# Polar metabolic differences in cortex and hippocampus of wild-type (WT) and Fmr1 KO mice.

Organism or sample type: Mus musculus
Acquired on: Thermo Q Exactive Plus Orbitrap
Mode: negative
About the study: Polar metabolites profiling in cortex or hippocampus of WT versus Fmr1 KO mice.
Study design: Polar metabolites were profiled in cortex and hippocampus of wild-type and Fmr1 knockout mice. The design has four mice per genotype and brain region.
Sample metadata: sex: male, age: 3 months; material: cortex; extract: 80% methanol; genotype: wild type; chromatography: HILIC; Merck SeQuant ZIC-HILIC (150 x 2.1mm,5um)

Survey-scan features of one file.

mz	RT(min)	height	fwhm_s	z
130.098	8.82	6.9e4	6	-
349.019	8.82	6.8e4	4	-
295.003	8.82	6.8e4	7	-
356.060	8.82	6.6e4	13	-
357.134	8.82	4.8e4	4	-
382.101	8.82	1.6e5	31	-
306.101	8.82	9.7e4	21	-
481.101	8.82	3.1e4	18	-
146.038	8.84	2.1e5	16	-
343.064	8.84	8.5e4	17	-
664.192	8.84	6.6e4	13	-
293.031	8.84	6.1e4	4	-
533.158	8.84	6.1e4	3	-
305.908	8.84	5.3e4	4	-
390.081	8.84	5.0e4	23	-
315.081	8.86	2.4e5	16	-
70.028	8.86	2.2e5	7	-
90.008	8.86	1.3e5	11	-
91.021	8.86	9.5e4	6	-
233.154	8.86	8.6e4	21	-
304.061	8.86	6.6e4	18	-
306.111	8.87	3.5e4	11	-
294.052	8.87	3.3e4	16	-
551.038	8.87	3.2e4	20	-
329.112	8.89	1.5e5	16	-
357.107	8.89	1.3e5	14	-
331.046	8.89	8.9e4	4	-
560.069	8.89	7.3e4	17	-
286.061	8.89	5.9e4	25	-
372.054	8.89	5.5e4	7	-
323.092	8.89	5.3e4	14	-
572.163	8.89	5.1e4	10	-
330.064	8.89	1.1e5	14	-
489.143	8.89	6.7e4	18	-
522.133	8.89	5.4e4	17	-
397.115	8.89	4.2e4	14	-
302.055	8.91	5.0e4	16	-
315.069	8.91	5.8e4	23	-
129.091	8.93	2.3e5	227	-
146.053	8.93	2.0e5	11	-
521.133	8.93	1.8e5	13	-
72.008	8.93	1.6e5	24	-
131.047	8.93	1.4e5	8	-
250.093	8.93	1.1e5	4	-
337.078	8.93	8.6e4	13	1
336.999	8.93	7.8e4	11	-
220.178	8.93	7.7e4	4	-
503.108	8.93	7.5e4	14	-
240.045	8.93	5.2e4	4	-
282.245	8.93	5.0e4	7	-
349.026	8.93	4.9e4	3	-
343.091	8.94	9.0e4	17	-
532.155	8.94	8.1e4	14	-
411.078	8.94	5.3e4	13	-
468.130	8.94	4.3e4	21	-
387.046	8.96	8.5e4	11	-
315.097	8.96	6.4e4	4	-
327.309	8.96	4.9e4	4	-
413.081	8.96	5.7e4	14	-
386.063	8.96	3.1e4	11	-
131.082	8.98	2.5e5	21	-
478.091	8.98	2.0e5	14	-
199.169	8.98	1.7e5	7	-
404.060	8.98	9.5e4	13	-
454.171	8.98	4.3e4	4	-
480.183	8.98	3.3e4	17	-
329.060	9.00	2.2e5	16	-
662.149	9.00	1.7e5	16	1
536.097	9.00	9.7e4	16	-
634.154	9.01	1.4e5	17	-
362.999	9.01	3.5e4	17	-
183.040	9.03	1.8e5	17	-
334.126	9.03	1.4e5	16	1
158.126	9.03	1.2e5	258	-
142.050	9.03	1.1e5	20	-
335.003	9.03	1.0e5	16	-
80.964	9.03	9.6e4	13	-
249.035	9.03	5.6e4	4	-
247.094	9.03	5.6e4	8	-
459.140	9.03	3.9e4	11	-
272.054	9.03	3.7e4	16	-
132.024	9.05	1.8e5	10	-
301.066	9.05	1.3e5	14	1
146.102	9.05	7.4e4	6	-
623.054	9.05	6.4e4	16	-
267.072	9.05	5.4e4	17	-
245.033	9.05	4.2e4	4	-
230.015	9.06	1.4e5	16	1
248.984	9.06	1.0e5	17	-
426.053	9.06	7.9e4	23	-
329.048	9.06	3.8e4	14	-
573.020	9.06	3.8e4	23	-
73.028	9.07	1.3e5	10	-
174.087	9.07	1.3e5	10	-
126.030	9.07	1.3e5	82	-
132.078	9.07	8.0e4	16	-
238.128	9.07	5.1e4	4	-
371.059	9.07	3.8e4	18	-
581.028	9.07	3.7e4	10	-
419.053	9.08	3.5e4	14	-
368.037	9.08	3.2e4	11	-
581.125	9.08	3.1e4	18	-
504.000	9.10	1.7e5	14	1
131.034	9.10	1.3e5	20	-
87.044	9.10	1.0e5	324	-
343.020	9.10	1.0e5	14	1
504.078	9.10	9.9e4	18	1
498.077	9.10	9.8e4	19	-
212.962	9.10	9.3e4	13	-
448.044	9.10	8.7e4	16	-
536.139	9.10	5.5e4	17	-
171.066	9.10	5.3e4	9	-
252.018	9.10	4.8e4	7	-
348.060	9.10	3.5e4	7	-
459.032	9.10	3.1e4	10	-
645.033	9.10	3.1e4	3	-
133.026	9.12	1.6e5	14	-
580.123	9.12	1.5e5	20	-
447.991	9.12	1.2e5	14	-
853.053	9.12	1.0e5	9	-
401.026	9.12	9.4e4	11	-
290.968	9.12	8.9e4	21	-
235.170	9.12	6.1e4	9	-
187.987	9.12	5.8e4	13	-
462.102	9.12	5.1e4	9	-
86.023	9.12	3.9e4	6	-
472.063	9.12	3.1e4	10	-
624.086	9.12	3.1e4	7	-
620.138	9.13	2.1e5	16	-
322.983	9.13	6.3e4	14	-
466.002	9.13	4.5e4	21	-
211.001	9.15	2.5e5	18	-
445.052	9.15	2.4e5	10	-
109.040	9.15	1.3e5	9	-
488.104	9.15	1.2e5	17	1
304.044	9.15	1.2e5	4	-
230.022	9.15	1.1e5	20	-
429.031	9.15	1.1e5	20	1
174.082	9.15	6.8e4	6	-
240.112	9.15	6.4e4	11	-
416.027	9.15	4.3e4	18	-
555.010	9.15	4.2e4	14	-
520.059	9.15	4.1e4	7	-
270.969	9.15	4.1e4	13	-
124.039	9.15	3.5e4	6	-
499.081	9.15	3.1e4	10	-
448.005	9.15	7.8e4	18	-
308.099	9.15	3.0e4	24	-
287.050	9.17	2.2e5	14	-
320.988	9.17	1.5e5	17	-
553.049	9.17	1.4e5	14	1
503.058	9.17	1.2e5	16	1
630.113	9.17	9.9e4	24	-
132.013	9.17	6.7e4	6	-
113.023	9.17	6.3e4	35	-
290.088	9.17	4.2e4	17	-
417.038	9.17	4.1e4	10	-
326.961	9.17	4.1e4	13	-
100.039	9.17	3.9e4	9	-
337.056	9.17	3.5e4	14	-
470.047	9.17	3.2e4	11	-
614.144	9.17	2.1e5	23	-
564.134	9.17	8.0e4	15	1
621.142	9.17	5.9e4	14	-
684.052	9.17	5.8e4	15	-
205.960	9.19	1.4e5	23	-
154.061	9.19	1.1e5	24	-
302.028	9.19	1.0e5	12	-
750.059	9.19	7.9e4	14	-
400.971	9.19	6.9e4	11	-
132.044	9.19	5.7e4	6	-
287.038	9.19	5.5e4	11	-
213.078	9.19	5.4e4	58	-
364.950	9.19	3.7e4	10	-
306.989	9.19	3.7e4	16	-
303.536	9.19	3.6e4	17	-
189.131	9.19	3.5e4	6	-
446.056	9.19	3.3e4	10	-
257.176	9.19	3.2e4	39	-
598.078	9.20	1.4e5	14	-
186.040	9.22	1.8e5	13	-
429.059	9.22	1.2e5	20	-
280.023	9.22	7.8e4	18	-
581.043	9.22	5.7e4	6	-
615.146	9.22	5.3e4	23	-
260.078	9.22	4.8e4	16	-
313.044	9.22	4.6e4	20	-
288.053	9.22	4.1e4	7	-
370.055	9.22	3.8e4	16	-
174.022	9.22	3.1e4	7	-
268.086	9.22	3.0e4	16	-
481.061	9.22	3.0e4	13	-
547.084	9.22	1.4e5	12	-
606.024	9.22	6.6e4	20	-
596.022	9.22	4.0e4	13	-
401.006	9.24	1.9e5	17	-
275.043	9.24	1.4e5	19	1
80.964	9.24	7.1e4	7	-
207.955	9.24	7.0e4	17	-
531.051	9.24	5.9e4	16	-
261.038	9.24	5.1e4	14	-
478.984	9.24	4.9e4	19	-
606.115	9.24	4.8e4	17	-
382.996	9.24	4.7e4	19	-
534.983	9.24	4.6e4	13	-
466.982	9.24	3.6e4	11	-
599.080	9.24	3.5e4	14	-
324.011	9.24	5.3e4	10	-
228.957	9.26	1.7e5	20	-
628.057	9.26	9.5e4	17	1
230.114	9.26	8.0e4	16	-
247.049	9.26	7.4e4	13	-
111.019	9.26	7.1e4	25	-
154.946	9.26	5.0e4	23	-
478.049	9.26	4.5e4	10	1
440.912	9.26	4.0e4	8	-
273.050	9.26	3.4e4	11	-
428.056	9.26	3.4e4	11	-
122.032	9.26	3.1e4	9	-
477.078	9.27	4.2e4	24	-
499.061	9.27	3.8e4	19	-
398.956	9.29	3.1e5	13	1
552.994	9.29	2.3e5	11	1
324.945	9.29	1.7e5	16	-
149.033	9.29	7.0e4	19	-
173.966	9.29	6.3e4	10	-
461.047	9.29	6.0e4	10	-
402.923	9.29	5.3e4	11	-
78.965	9.29	4.9e4	22	-
533.067	9.29	4.0e4	8	-
166.065	9.29	3.7e4	22	-
175.115	9.29	3.6e4	33	-
516.055	9.29	3.2e4	19	-
138.019	9.29	3.0e4	6	-
460.087	9.29	1.6e5	16	1
380.945	9.29	1.5e5	12	-
339.992	9.29	1.2e5	20	-
648.069	9.29	7.9e4	17	-
444.103	9.29	4.7e4	17	-
345.011	9.29	4.1e4	11	-
99.007	9.31	2.6e5	25	-
345.023	9.31	2.2e5	14	1
280.104	9.31	1.3e5	16	-
449.070	9.31	7.7e4	5	-
382.550	9.31	7.0e4	24	2
74.992	9.31	6.3e4	27	-
79.956	9.31	6.1e4	11	-
511.037	9.31	5.2e4	16	-
515.056	9.31	5.0e4	18	-
173.118	9.31	4.5e4	30	-
127.075	9.31	4.1e4	29	-
117.022	9.31	3.9e4	6	-
174.115	9.31	3.2e4	10	-
402.991	9.32	5.9e4	10	-
328.981	9.32	5.9e4	16	-
384.912	9.32	3.1e4	14	-
103.039	9.34	1.8e5	14	-
96.976	9.34	8.2e4	22	-
250.145	9.34	3.7e4	6	-
294.006	9.34	3.3e4	16	-
450.102	9.34	3.3e4	14	-
202.072	9.34	3.1e4	13	-
340.995	9.34	4.6e4	17	-
295.031	9.34	4.5e4	9	-
85.028	9.36	2.0e5	16	-
251.003	9.36	7.8e4	13	-
248.957	9.36	5.9e4	21	-
303.053	9.36	5.7e4	12	-
124.039	9.36	4.6e4	29	-
621.085	9.36	3.9e4	12	-
164.115	9.36	3.6e4	14	-
360.016	9.36	1.1e5	13	-
671.076	9.36	7.1e4	10	1
190.017	9.38	1.7e5	22	-
464.048	9.38	7.9e4	9	1
317.028	9.38	7.3e4	12	-
242.078	9.38	4.2e4	18	-
108.019	9.38	4.0e4	35	-
189.131	9.38	3.6e4	10	-
331.992	9.39	6.3e4	7	-
486.030	9.39	3.5e4	10	-
476.075	9.41	2.2e5	24	-
103.039	9.41	1.7e5	9	-
258.038	9.41	1.2e5	20	-
169.993	9.41	1.1e5	26	-
172.957	9.41	9.2e4	23	-
310.010	9.41	6.9e4	10	-
171.040	9.41	6.1e4	14	-
91.029	9.41	4.9e4	4	-
203.067	9.41	4.6e4	19	-
198.954	9.41	4.0e4	22	-
243.027	9.43	1.7e5	21	-
177.040	9.43	4.3e4	16	-
510.041	9.43	3.7e4	9	-
93.016	9.43	3.6e4	23	-
303.013	9.44	1.2e5	10	-
260.089	9.44	6.4e4	18	-
233.078	9.46	1.1e5	20	-
445.123	9.46	3.8e4	9	-
200.056	9.46	3.7e4	13	-
89.026	9.46	3.7e4	7	-
186.114	9.46	3.4e4	22	-
695.087	9.46	3.2e4	16	-
113.034	9.46	3.1e4	9	-
379.028	9.46	1.3e5	13	1
485.102	9.46	9.2e4	19	-
111.008	9.48	1.3e5	35	-
217.989	9.48	1.2e5	17	-
83.012	9.48	5.5e4	19	-
257.114	9.48	5.5e4	13	-
369.022	9.48	5.2e4	15	-
228.028	9.48	5.2e4	15	-
326.935	9.49	7.7e4	7	-
267.074	9.49	6.9e4	20	1
517.038	9.51	2.5e5	13	1
488.059	9.51	1.6e5	13	-
421.006	9.51	1.5e5	10	1
297.956	9.51	8.9e4	14	-
162.957	9.51	6.7e4	159	-
229.083	9.51	6.7e4	16	-
420.965	9.51	3.5e4	9	-
466.999	9.51	3.1e4	14	-
123.044	9.53	1.9e5	399	-
209.030	9.53	1.9e5	23	-
259.971	9.53	1.8e5	16	-
161.993	9.53	7.7e4	19	-
192.022	9.53	7.0e4	16	-
459.032	9.53	7.0e4	12	-
377.013	9.53	6.8e4	20	-
577.060	9.53	6.2e4	9	-
429.021	9.53	4.9e4	8	-
400.990	9.53	4.4e4	11	-
308.924	9.53	3.9e4	8	-
439.050	9.53	3.6e4	9	-
135.044	9.53	3.5e4	29	-
396.115	9.53	3.5e4	18	-
421.039	9.53	7.4e4	10	1
377.922	9.53	6.5e4	16	-
437.034	9.53	3.5e4	9	-
463.115	9.53	3.1e4	22	-
173.015	9.55	1.5e5	20	-
114.055	9.55	1.3e5	145	-
96.959	9.55	8.1e4	6	-
288.997	9.55	5.4e4	12	-
298.024	9.55	4.8e4	13	-
279.945	9.55	4.7e4	16	-
347.018	9.55	3.7e4	22	-
463.064	9.55	3.3e4	15	-
269.091	9.55	3.3e4	22	-
231.027	9.56	3.5e4	15	-
388.066	9.56	3.1e4	10	-
78.965	9.58	4.8e4	6	-
96.999	9.58	4.3e4	6	-
78.980	9.58	4.2e4	7	-
424.966	9.58	3.4e4	10	-
364.945	9.58	3.2e4	9	-
110.035	9.58	3.1e4	12	-
208.018	9.58	3.1e4	12	-
163.061	9.58	3.0e4	7	-
141.008	9.60	6.4e4	16	-
500.931	9.60	6.2e4	14	-
307.007	9.60	5.8e4	13	-
715.982	9.60	5.0e4	10	-
479.870	9.60	4.4e4	16	-
189.131	9.60	3.8e4	16	-
335.966	9.63	7.1e4	14	-
113.054	9.63	4.7e4	32	-
382.136	9.63	3.6e4	15	-
144.110	9.63	3.2e4	10	-
255.046	9.63	3.2e4	4	-
404.053	9.63	4.6e4	40	-
672.940	9.65	8.4e4	9	-
138.979	9.65	6.6e4	20	-
103.002	9.65	6.5e4	20	-
574.962	9.65	5.6e4	12	-
813.959	9.65	4.9e4	7	-
163.024	9.65	3.3e4	12	-
256.910	9.65	3.1e4	7	-
136.948	9.67	9.7e4	30	-
357.948	9.67	8.6e4	16	-
433.943	9.67	8.0e4	13	-
531.920	9.67	6.6e4	12	-
79.962	9.67	4.8e4	16	-
686.124	9.67	4.8e4	21	-
696.885	9.67	4.6e4	7	-
133.991	9.67	4.0e4	16	-
653.843	9.67	3.1e4	13	-
100.039	9.67	3.0e4	6	-
457.889	9.70	2.7e5	12	1
118.950	9.70	1.2e5	22	-
78.980	9.70	9.3e4	12	-
140.976	9.70	7.0e4	13	-
319.037	9.70	5.7e4	16	-
140.006	9.70	5.5e4	6	-
359.912	9.70	5.1e4	13	-
155.107	9.70	4.2e4	23	-
149.060	9.70	3.6e4	10	-
480.983	9.70	3.4e4	16	-
219.062	9.70	3.2e4	6	-
71.012	9.72	1.9e5	4	-
